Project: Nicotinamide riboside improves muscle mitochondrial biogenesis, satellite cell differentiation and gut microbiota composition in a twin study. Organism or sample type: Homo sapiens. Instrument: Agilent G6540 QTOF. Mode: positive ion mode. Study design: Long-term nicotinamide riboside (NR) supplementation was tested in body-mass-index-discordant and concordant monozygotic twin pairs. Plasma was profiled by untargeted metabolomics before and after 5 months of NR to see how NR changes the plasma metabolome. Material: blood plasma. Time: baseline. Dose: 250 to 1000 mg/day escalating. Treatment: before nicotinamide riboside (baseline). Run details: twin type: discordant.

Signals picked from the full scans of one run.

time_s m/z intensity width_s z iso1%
57 251.182 4.4e2 7 - -
57 136.051 4.2e2 4 - -
57 781.619 1.7e3 5 - -
57 496.170 1.1e3 3 - -
57 451.165 1.1e3 5 - -
57 122.054 9.6e2 6 - -
57 779.602 9.2e2 6 - -
57 391.283 8.4e2 13 - -
57 206.081 7.4e2 4 - -
57 139.050 6.8e2 6 - -
57 210.161 5.7e2 16 - -
57 234.222 5.5e2 18 - -
57 313.329 4.7e2 6 - -
57 131.162 4.2e2 4 - -
57 827.675 4.2e2 5 - -
57 142.096 3.9e2 9 - -
57 392.290 3.8e2 5 - -
58 923.012 2.0e3 18 - -
58 194.118 1.3e3 27 - -
58 746.567 8.5e2 5 - -
58 426.360 6.7e2 9 - -
58 347.314 5.9e2 11 - -
58 346.130 4.1e2 5 - -
58 814.618 4.0e2 5 - -
58 107.071 4.0e2 5 - -
58 284.174 3.7e2 4 - -
59 755.604 2.1e3 6 1 55
59 342.185 1.8e3 4 2 56
59 743.602 1.5e3 5 - -
59 565.566 8.1e2 12 - -
59 356.245 7.3e2 2 - -
59 741.591 5.4e2 3 - -
59 155.118 4.8e2 12 - -
59 751.574 1.7e3 4 1 36
59 241.094 1.6e3 3 - -
59 753.586 1.3e3 5 1 45
59 226.181 1.0e3 10 - -
59 744.594 9.4e2 4 - -
59 145.985 7.0e2 16 - -
59 568.293 6.8e2 9 - -
59 365.346 5.2e2 17 - -
59 334.310 4.2e2 5 - -
59 137.070 3.7e2 7 - -
60 337.142 9.2e2 13 - -
60 203.064 7.1e2 9 - -
60 199.124 5.6e2 6 - -
60 769.590 4.8e2 10 - -
60 440.379 4.5e2 5 - -
60 395.356 1.7e3 38 - -
60 410.290 1.6e3 3 - -
60 245.096 1.5e3 3 - -
60 114.055 1.1e3 8 - -
60 432.310 8.3e2 2 - -
60 209.164 5.0e2 5 - -
60 206.192 4.6e2 7 - -
60 223.217 4.4e2 8 - -
60 819.487 4.3e2 3 - -
60 168.137 4.3e2 4 - -
61 311.314 1.3e3 36 - -
61 116.071 1.2e3 4 - -
61 173.165 9.3e2 4 - -
61 649.528 6.4e2 4 - -
61 498.398 5.0e2 9 - -
61 436.355 4.7e2 5 - -
61 830.440 4.7e2 4 - -
62 723.541 1.5e3 6 - -
62 1432.155 7.3e2 3 1 63
62 1462.135 5.0e2 4 1 96
62 398.374 1.1e3 8 - -
62 707.492 7.4e2 13 - -
62 740.517 6.2e2 4 - -
62 828.432 5.9e2 6 - -
62 590.451 5.1e2 4 - -
62 719.594 4.8e2 4 - -
62 802.488 4.4e2 5 - -
63 699.544 1.8e3 6 1 43
63 102.066 9.3e2 4 - -
63 779.535 9.2e2 4 - -
63 792.462 7.2e2 5 1 70
63 1402.110 6.2e2 4 1 105
63 1459.125 3.8e2 3 1 93
64 180.065 1.9e3 3 - -
64 418.207 1.5e3 4 - -
64 1378.111 1.3e3 2 1 85
64 356.194 1.1e3 2 - -
64 1376.094 8.4e2 4 1 70
64 724.545 7.2e2 9 - -
64 171.148 5.1e2 9 - -
64 813.620 5.0e2 13 - -
64 396.359 4.7e2 4 - -
64 711.541 4.3e2 3 - -
64 157.170 4.0e2 16 - -
64 803.496 4.0e2 4 - -
64 790.448 3.9e2 4 - -
64 167.153 3.7e2 6 - -
65 687.543 2.1e3 5 1 49
65 382.258 1.3e3 4 - -
65 739.515 1.3e3 6 - -
65 212.143 9.8e2 6 - -
65 199.130 8.5e2 20 - -
65 125.000 5.9e2 9 - -
65 484.402 5.1e2 5 - -
65 113.107 4.9e2 2 - -
65 242.221 4.3e2 4 - -
65 289.289 4.3e2 4 - -
65 416.309 4.1e2 6 - -
65 829.681 4.1e2 7 - -
65 697.526 1.9e3 4 1 34
65 713.500 1.0e3 5 1 56
65 360.229 8.8e2 5 - -
65 562.423 8.6e2 3 - -
65 195.148 7.7e2 14 - -
65 391.283 6.5e2 15 - -
65 659.514 6.3e2 8 - -
65 64.016 6.3e2 18 - -
65 372.274 5.9e2 24 - -
65 695.510 5.5e2 4 - -
65 708.496 5.5e2 20 - -
65 153.139 4.5e2 10 - -
65 711.485 4.0e2 2 - -
65 440.387 3.9e2 7 - -
66 370.250 1.1e3 3 - -
66 497.423 7.8e2 11 - -
66 156.113 7.6e2 12 - -
66 319.285 4.7e2 17 - -
67 336.319 1.2e3 18 - -
67 377.190 8.6e2 3 - -
67 168.122 8.1e2 16 - -
67 398.371 7.8e2 5 - -
67 262.253 7.1e2 6 - -
67 298.200 6.3e2 4 - -
67 290.285 5.5e2 17 - -
67 800.402 4.5e2 5 - -
67 454.372 4.3e2 9 - -
67 89.060 4.1e2 7 - -
67 767.541 3.8e2 5 - -
67 409.371 7.6e2 24 - -
67 226.178 7.4e2 7 - -
67 422.348 5.0e2 21 - -
67 481.358 4.8e2 4 - -
68 472.304 2.0e3 4 - -
68 488.277 1.4e3 4 1 44
68 921.618 1.3e3 2 - -
68 312.325 1.1e3 7 - -
68 272.106 1.0e3 4 - -
68 899.638 7.8e2 2 1 59
68 181.133 8.4e2 16 - -
68 195.184 7.0e2 5 - -
68 251.185 5.5e2 17 - -
68 669.493 5.1e2 4 - -
68 532.438 5.0e2 15 - -
68 164.104 5.0e2 3 - -
68 128.107 4.5e2 5 - -
68 584.267 3.8e2 13 - -
69 377.326 1.4e3 10 - -
69 381.340 6.2e2 30 - -
69 223.217 6.1e2 3 - -
69 633.493 6.0e2 4 - -
69 193.144 5.5e2 4 - -
69 172.097 5.4e2 11 - -
70 626.302 1.6e3 3 - -
70 237.232 6.9e2 43 - -
70 157.134 6.9e2 7 - -
70 162.127 6.7e2 22 - -
70 285.184 6.3e2 5 - -
70 155.117 5.8e2 5 - -
70 145.985 5.8e2 16 - -
70 634.480 5.4e2 5 - -
70 410.345 4.3e2 11 - -
70 297.250 4.2e2 6 - -
70 364.140 4.1e2 4 - -
70 251.156 4.0e2 4 - -
70 58.064 3.8e2 4 - -
70 391.338 5.1e2 7 - -
70 385.350 4.4e2 10 - -
70 768.589 4.2e2 10 - -
71 346.258 1.3e3 6 - -
71 572.369 1.2e3 4 1 25
71 100.112 1.1e3 3 - -
71 300.206 5.6e2 7 - -
71 144.137 4.4e2 5 - -
71 256.176 4.3e2 6 - -
71 356.242 1.6e3 2 - -
71 608.461 7.6e2 6 - -
71 538.538 6.8e2 15 - -
71 213.144 5.6e2 8 - -
71 340.351 5.5e2 4 - -
71 347.262 5.3e2 2 - -
71 539.391 5.2e2 4 - -
71 90.935 5.0e2 10 - -
71 354.338 3.9e2 11 - -
72 676.285 1.2e3 3 - -
72 590.320 6.3e2 3 - -
72 213.196 6.2e2 34 - -
72 582.294 6.2e2 3 - -
72 542.425 5.5e2 11 - -
72 283.177 4.2e2 7 - -
73 384.347 1.4e3 13 - -
73 566.322 1.0e3 4 - -
73 606.450 1.0e3 4 - -
